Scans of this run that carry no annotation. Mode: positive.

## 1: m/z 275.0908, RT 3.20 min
Product m/z, norm. int.
273.2253, 8.6
273.1811, 12.2
273.1350, 11.9
273.0878, 7.9
259.1647, 13.9
259.1244, 9.2
257.1435, 13.5
257.0640, 15.8
250.9348, 18.1
248.1111, 13.2
240.0947, 8.9
239.1885, 9.9
238.9745, 14.2
234.0780, 18.1
219.1719, 23.1
215.1417, 14.2
200.1928, 15.8
181.0356, 16.5
179.0016, 17.5
176.1143, 16.5
169.0517, 90.1
163.0576, 7.9
151.0322, 21.1
149.0556, 39.6
147.1180, 18.8
135.0816, 11.2
107.0469, 100.0
105.0392, 17.2
99.0307, 14.2
99.0071, 26.4
82.0718, 10.9

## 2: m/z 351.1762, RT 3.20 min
Product m/z, norm. int.
351.1793, 100.0
349.1728, 29.7
335.1937, 4.8
333.1589, 13.3
332.1334, 4.6
303.1037, 4.0
303.0496, 4.3
294.1254, 4.9
293.1491, 4.5
293.1042, 5.8
285.0553, 4.6
283.1439, 4.0
277.1418, 4.9
275.1303, 4.7
271.1114, 4.3
264.0580, 5.5
258.1759, 4.3
258.1068, 6.4
257.1099, 6.5
247.0840, 5.1
246.1068, 5.2
227.1331, 4.6
221.0686, 4.3
211.0978, 5.6
207.1121, 4.0
193.0865, 4.4
179.0408, 4.2
173.1450, 4.3
171.0996, 6.2
159.1234, 6.0
145.0530, 6.2
115.0045, 5.2
107.0802, 5.7
99.0470, 6.5
95.0554, 6.3
93.0692, 4.4

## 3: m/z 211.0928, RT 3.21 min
Product m/z, norm. int.
211.0924, 100.0
209.1064, 4.3
193.1684, 4.5
193.1192, 4.3
192.0978, 2.1
188.0593, 4.9
175.1032, 2.5
174.1355, 4.0
171.0649, 2.5
167.0611, 2.9
163.0768, 3.4
151.1203, 6.1
150.0670, 4.1
150.0304, 2.6
149.0981, 1.3
149.0591, 42.0
147.1110, 5.0
125.0857, 3.9
125.0617, 2.6
120.0148, 2.8
105.0342, 10.7
99.0471, 3.6
82.9030, 3.3

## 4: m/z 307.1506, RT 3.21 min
Product m/z, norm. int.
307.1482, 100.0
305.1448, 8.8
305.1209, 8.8
305.0593, 3.2
293.1247, 4.9
291.1522, 3.4
290.1808, 4.0
289.2810, 5.5
283.0171, 3.9
271.0797, 4.5
270.1569, 5.3
265.0965, 3.7
253.1477, 5.0
251.1841, 3.9
243.1629, 9.0
238.0677, 4.9
234.0732, 4.6
230.1379, 6.9
229.1381, 3.5
216.0800, 5.7
210.1106, 3.4
205.0852, 4.3
200.0995, 4.2
199.1088, 4.3
184.0614, 5.6
179.0595, 4.7
171.1059, 4.1
169.1337, 4.4
169.0482, 4.5
165.0738, 4.0
149.0009, 4.3
139.0843, 3.1
129.0656, 4.5
97.0574, 6.1
96.0956, 4.0
95.0555, 4.3

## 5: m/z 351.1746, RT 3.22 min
Product m/z, norm. int.
351.1762, 100.0
349.1972, 8.4
349.1613, 12.5
349.1305, 5.4
335.1796, 2.4
334.1553, 4.3
333.2694, 3.0
333.2132, 4.1
333.1667, 5.3
311.1888, 2.2
307.0452, 2.7
293.1600, 2.7
289.1423, 2.4
286.1573, 2.2
281.1628, 2.2
276.1134, 2.5
272.9645, 2.6
271.0667, 2.2
255.0850, 3.0
251.1319, 3.3
249.1433, 3.3
247.2898, 2.9
230.1762, 2.5
211.0941, 2.2
208.0961, 2.6
191.0739, 2.6
187.0512, 2.4
185.1325, 2.6
181.0840, 2.5
170.0534, 2.2
153.0894, 2.8
118.0897, 2.4
109.0962, 4.1
109.0662, 2.5
107.0483, 2.2
99.0488, 3.1

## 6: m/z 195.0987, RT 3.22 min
Product m/z, norm. int.
195.0985, 100.0
181.0548, 12.5
177.0877, 14.8
167.1125, 5.8
166.9830, 6.0
163.0413, 12.0
149.1221, 11.5
135.1036, 4.5
121.1029, 15.1
119.0768, 10.8
99.0785, 9.6
81.0656, 10.5

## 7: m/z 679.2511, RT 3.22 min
Product m/z, norm. int.
677.2391, 2.9
554.5257, 2.5
367.2124, 9.9
367.1652, 5.3
366.1924, 3.4
366.1342, 13.1
366.0890, 5.2
365.1926, 5.6
365.1360, 100.0
365.0324, 2.4
363.1797, 3.3
363.1228, 2.0
351.1739, 3.7
338.1092, 7.3
337.1049, 44.4
336.1934, 2.2
335.1905, 8.8
304.0377, 2.0
303.1026, 2.1
177.0829, 2.4
137.0556, 2.2

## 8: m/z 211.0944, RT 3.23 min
Product m/z, norm. int.
211.0928, 100.0
195.1277, 4.1
194.0946, 5.2
194.0747, 7.6
193.1556, 5.7
193.1152, 27.1
193.0806, 5.4
192.0859, 3.3
183.0486, 2.7
179.0619, 6.7
169.1308, 4.8
153.0715, 2.3
150.0096, 1.3
149.0602, 44.5
148.9921, 2.8
148.8223, 1.5
135.0745, 4.4
111.1238, 2.5
109.1006, 5.6
109.0604, 0.9
106.0403, 10.7
105.0338, 19.6
105.0082, 2.8
95.0852, 5.4

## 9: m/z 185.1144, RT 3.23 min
Product m/z, norm. int.
185.1140, 100.0
168.1270, 8.8
168.0727, 4.7
167.1186, 7.8
167.0943, 5.1
163.9257, 3.8
134.0157, 3.9
126.0775, 6.0
125.0631, 4.1
121.0644, 5.6
111.0449, 7.2
109.0653, 4.3
99.0800, 5.9
95.0829, 8.3

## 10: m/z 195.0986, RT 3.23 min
Product m/z, norm. int.
195.0988, 100.0
187.0893, 8.3
178.1268, 8.6
169.1233, 9.3
167.1063, 17.1
149.1320, 10.1
149.1012, 12.4
148.1210, 7.5
139.1119, 10.6
131.0626, 9.4
121.0966, 11.1
111.0819, 8.0
109.0708, 10.1
97.0662, 8.3
79.0523, 11.4

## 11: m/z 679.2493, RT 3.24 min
Product m/z, norm. int.
530.7367, 3.3
467.1902, 2.3
421.0999, 2.2
393.1909, 2.3
381.0704, 2.5
378.1244, 2.4
368.1885, 2.3
367.2146, 7.6
367.1779, 5.8
367.1284, 2.5
366.1334, 16.1
365.2101, 5.0
365.1345, 100.0
365.0033, 3.7
353.2253, 3.3
353.1998, 3.0
351.1885, 3.4
351.1368, 3.0
341.1407, 2.6
339.1284, 2.2
338.2048, 2.4
338.1076, 6.0
337.1016, 58.7
337.0294, 5.2
336.1752, 2.5
335.1801, 4.5
289.1112, 2.7
249.1498, 2.8
237.1012, 2.2
199.0476, 2.3
181.0927, 2.2
181.0461, 3.4
167.0355, 3.0
163.0679, 4.8
151.1138, 2.3
97.0653, 2.6

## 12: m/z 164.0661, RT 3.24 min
Product m/z, norm. int.
147.1212, 100.0
131.0433, 96.3
123.0340, 89.1
89.0606, 98.2

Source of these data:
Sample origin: Homo sapiens
Instrument: maXis
This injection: extract: 80% methanol; method: reverse phase C18, positive ESI, maXis II; material: skin swab; clinical group: deceased; treatment: decomposition of donor body outdoors
Project: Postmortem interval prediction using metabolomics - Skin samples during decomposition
